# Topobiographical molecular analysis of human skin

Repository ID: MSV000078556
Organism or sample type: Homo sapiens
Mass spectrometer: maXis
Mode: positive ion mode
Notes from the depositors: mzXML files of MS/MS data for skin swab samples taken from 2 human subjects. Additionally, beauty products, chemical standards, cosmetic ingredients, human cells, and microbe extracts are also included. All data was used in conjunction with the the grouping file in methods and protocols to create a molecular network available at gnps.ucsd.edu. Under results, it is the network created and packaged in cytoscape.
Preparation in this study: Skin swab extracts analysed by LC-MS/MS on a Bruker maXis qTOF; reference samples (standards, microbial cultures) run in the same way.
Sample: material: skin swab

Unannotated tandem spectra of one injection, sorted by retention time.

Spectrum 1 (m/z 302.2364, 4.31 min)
121.101 (23)
135.118 (13)
137.132 (17)
191.181 (33)
192.180 (17)
209.192 (19)
238.216 (16)
242.105 (15)
251.200 (14)
260.117 (14)
266.186 (19)
278.126 (16)
284.222 (100)
285.223 (25)

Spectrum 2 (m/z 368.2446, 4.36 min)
125.096 (3)
191.105 (5)
199.104 (5)
214.042 (5)
215.064 (4)
217.046 (3)
232.938 (4)
236.129 (4)
277.206 (3)
287.122 (4)
295.225 (3)
366.140 (12)
366.224 (13)
368.241 (100)

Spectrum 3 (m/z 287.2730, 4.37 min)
111.118 (6)
143.108 (5)
153.129 (5)
155.109 (7)
213.165 (7)
215.177 (6)
226.216 (100)
227.217 (12)
249.181 (8)
251.201 (8)
259.127 (6)
260.134 (6)
270.243 (20)
271.248 (6)

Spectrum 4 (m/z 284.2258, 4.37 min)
95.087 (15)
99.080 (14)
109.099 (11)
111.118 (11)
121.097 (14)
125.097 (19)
139.112 (13)
141.086 (10)
203.176 (12)
207.180 (12)
226.216 (100)
244.145 (10)
249.184 (12)
270.244 (25)

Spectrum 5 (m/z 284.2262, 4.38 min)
95.086 (14)
107.087 (18)
109.103 (14)
121.101 (14)
123.082 (14)
171.099 (19)
189.113 (33)
191.178 (16)
203.176 (22)
207.173 (14)
221.194 (18)
226.217 (100)
249.186 (28)
270.244 (14)

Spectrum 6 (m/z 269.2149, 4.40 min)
95.085 (16)
109.100 (7)
135.115 (9)
149.133 (7)
153.128 (7)
193.155 (11)
215.178 (12)
217.146 (7)
233.191 (12)
251.202 (100)
252.206 (13)
267.171 (9)
267.199 (7)
269.211 (15)

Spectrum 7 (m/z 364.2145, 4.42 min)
95.027 (1)
139.056 (1)
141.087 (1)
163.116 (1)
165.089 (1)
171.103 (1)
251.196 (1)
280.151 (2)
298.185 (1)
301.156 (1)
307.192 (1)
313.877 (1)
362.198 (2)
364.210 (100)

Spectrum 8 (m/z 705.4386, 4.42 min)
105.071 (6)
107.083 (5)
167.085 (6)
186.025 (5)
237.131 (5)
262.138 (5)
333.215 (6)
361.167 (5)
364.210 (100)
365.134 (11)
365.214 (21)
366.222 (9)
377.179 (6)
638.574 (7)

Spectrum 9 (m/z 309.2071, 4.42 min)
104.985 (4)
109.064 (4)
147.045 (4)
158.087 (5)
168.022 (5)
179.100 (6)
183.049 (4)
189.052 (5)
245.897 (5)
258.190 (4)
291.164 (4)
307.160 (7)
307.183 (12)
309.204 (100)

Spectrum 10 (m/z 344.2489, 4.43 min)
109.101 (18)
163.075 (15)
171.102 (24)
189.112 (23)
228.123 (19)
233.189 (28)
249.184 (28)
250.186 (31)
251.201 (77)
267.195 (25)
268.191 (20)
308.223 (43)
326.232 (100)
327.236 (23)

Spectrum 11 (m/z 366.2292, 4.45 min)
153.129 (3)
169.067 (3)
169.116 (3)
175.145 (2)
211.091 (3)
237.129 (2)
242.177 (2)
294.175 (3)
331.270 (3)
348.212 (2)
352.249 (3)
363.218 (3)
364.209 (8)
366.226 (100)

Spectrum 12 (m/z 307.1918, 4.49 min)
121.102 (2)
125.101 (2)
163.151 (2)
175.118 (2)
193.129 (2)
211.092 (2)
229.101 (2)
245.979 (2)
247.087 (3)
287.166 (2)
291.193 (2)
292.317 (2)
305.170 (3)
307.188 (100)

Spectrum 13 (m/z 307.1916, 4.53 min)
95.049 (2)
135.115 (2)
145.068 (1)
147.120 (1)
153.053 (2)
159.086 (1)
173.135 (2)
187.122 (1)
228.111 (2)
273.874 (1)
283.177 (2)
285.067 (2)
305.168 (3)
307.187 (100)

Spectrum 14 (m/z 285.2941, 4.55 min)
107.087 (14)
125.063 (10)
135.078 (13)
173.134 (13)
173.166 (9)
191.147 (11)
203.177 (17)
240.233 (100)
241.234 (26)
249.184 (52)
250.185 (10)
251.196 (12)
267.195 (69)
268.199 (30)

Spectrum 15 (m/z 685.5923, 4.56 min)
149.053 (4)
165.153 (5)
183.171 (6)
229.137 (5)
239.145 (4)
240.232 (100)
241.232 (19)
289.181 (4)
343.296 (75)
344.302 (15)
345.293 (5)
365.282 (8)
478.297 (5)
631.365 (5)

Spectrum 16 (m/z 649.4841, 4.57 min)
240.231 (15)
241.234 (5)
262.216 (6)
307.272 (12)
308.267 (9)
343.387 (4)
365.139 (8)
365.278 (100)
366.145 (4)
366.234 (4)
366.281 (25)
367.275 (6)
393.243 (4)
442.763 (4)

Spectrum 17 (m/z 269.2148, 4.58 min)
109.103 (32)
121.100 (18)
123.116 (18)
127.114 (14)
133.100 (15)
137.132 (21)
147.117 (16)
149.133 (18)
205.191 (22)
215.175 (18)
233.189 (35)
251.200 (100)
252.204 (27)
267.158 (39)

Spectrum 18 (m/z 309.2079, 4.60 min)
125.099 (5)
133.105 (2)
143.106 (4)
153.090 (2)
173.131 (4)
181.128 (2)
191.144 (3)
250.055 (2)
265.215 (2)
275.199 (7)
291.195 (2)
293.210 (4)
307.188 (17)
309.203 (100)

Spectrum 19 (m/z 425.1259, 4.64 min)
120.088 (4)
123.043 (6)
181.123 (7)
199.069 (4)
201.080 (5)
275.129 (6)
373.286 (4)
395.076 (18)
405.236 (6)
407.278 (5)
409.260 (5)
410.095 (14)
423.232 (7)
425.121 (100)

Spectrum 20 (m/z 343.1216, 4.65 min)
105.034 (10)
153.019 (16)
163.076 (6)
239.069 (5)
240.232 (15)
241.234 (7)
270.052 (7)
281.077 (5)
284.063 (8)
311.058 (5)
313.068 (8)
325.103 (5)
328.096 (7)
343.118 (100)

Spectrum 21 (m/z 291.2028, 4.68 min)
111.079 (11)
123.116 (11)
137.099 (8)
139.070 (5)
163.156 (5)
207.070 (5)
210.191 (5)
245.189 (7)
246.202 (10)
273.188 (100)
274.191 (17)
275.186 (13)
281.160 (5)
289.298 (7)

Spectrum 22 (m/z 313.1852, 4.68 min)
105.035 (41)
112.089 (28)
113.066 (28)
139.115 (29)
149.057 (41)
149.094 (24)
169.060 (24)
250.249 (32)
251.203 (32)
261.185 (38)
278.215 (39)
278.255 (32)
280.265 (100)
311.219 (71)

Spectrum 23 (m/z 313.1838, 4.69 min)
149.060 (4)
197.189 (5)
250.252 (15)
263.233 (3)
278.250 (7)
280.264 (100)
298.274 (12)
311.217 (5)
313.180 (26)

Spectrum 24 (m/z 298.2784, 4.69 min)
105.067 (6)
109.066 (6)
115.113 (6)
120.080 (6)
141.125 (6)
150.133 (7)
195.125 (6)
197.119 (7)
225.178 (9)
257.249 (10)
280.264 (100)
281.269 (18)
282.282 (10)
298.274 (24)

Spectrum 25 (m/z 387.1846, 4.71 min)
105.070 (100)
106.073 (12)
121.065 (18)
129.054 (11)
132.064 (9)
147.068 (13)
183.137 (8)
190.087 (8)
223.133 (13)
304.255 (11)
305.182 (9)
322.266 (8)
334.272 (11)
368.290 (12)

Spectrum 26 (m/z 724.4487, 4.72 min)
91.052 (9)
157.096 (9)
261.138 (8)
263.172 (7)
302.679 (8)
320.004 (7)
348.171 (13)
392.798 (9)
409.162 (100)
410.163 (24)
443.224 (9)
493.252 (9)
582.723 (8)
604.692 (8)

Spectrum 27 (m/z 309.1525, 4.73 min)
107.048 (20)
133.063 (48)
137.059 (19)
161.059 (23)
162.067 (24)
163.072 (28)
178.075 (19)
185.094 (20)
201.095 (17)
235.071 (23)
255.101 (38)
267.103 (30)
307.186 (19)
309.148 (100)

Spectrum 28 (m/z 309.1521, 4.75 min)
107.048 (25)
119.087 (18)
133.064 (42)
147.044 (23)
162.070 (30)
163.075 (21)
217.196 (47)
235.207 (52)
264.243 (19)
267.105 (20)
275.198 (19)
277.119 (25)
307.189 (27)
309.148 (100)

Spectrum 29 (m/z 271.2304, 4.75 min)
95.084 (8)
99.086 (8)
108.088 (9)
118.999 (8)
153.128 (11)
161.136 (8)
214.138 (8)
224.240 (14)
229.215 (12)
236.239 (11)
247.215 (13)
249.119 (9)
252.201 (11)
254.246 (100)

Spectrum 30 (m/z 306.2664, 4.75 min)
113.095 (78)
139.114 (57)
151.114 (56)
153.124 (80)
185.091 (50)
193.123 (57)
251.198 (100)
252.200 (78)
253.214 (63)
260.130 (72)
266.005 (50)
271.222 (78)
283.124 (50)
289.182 (70)
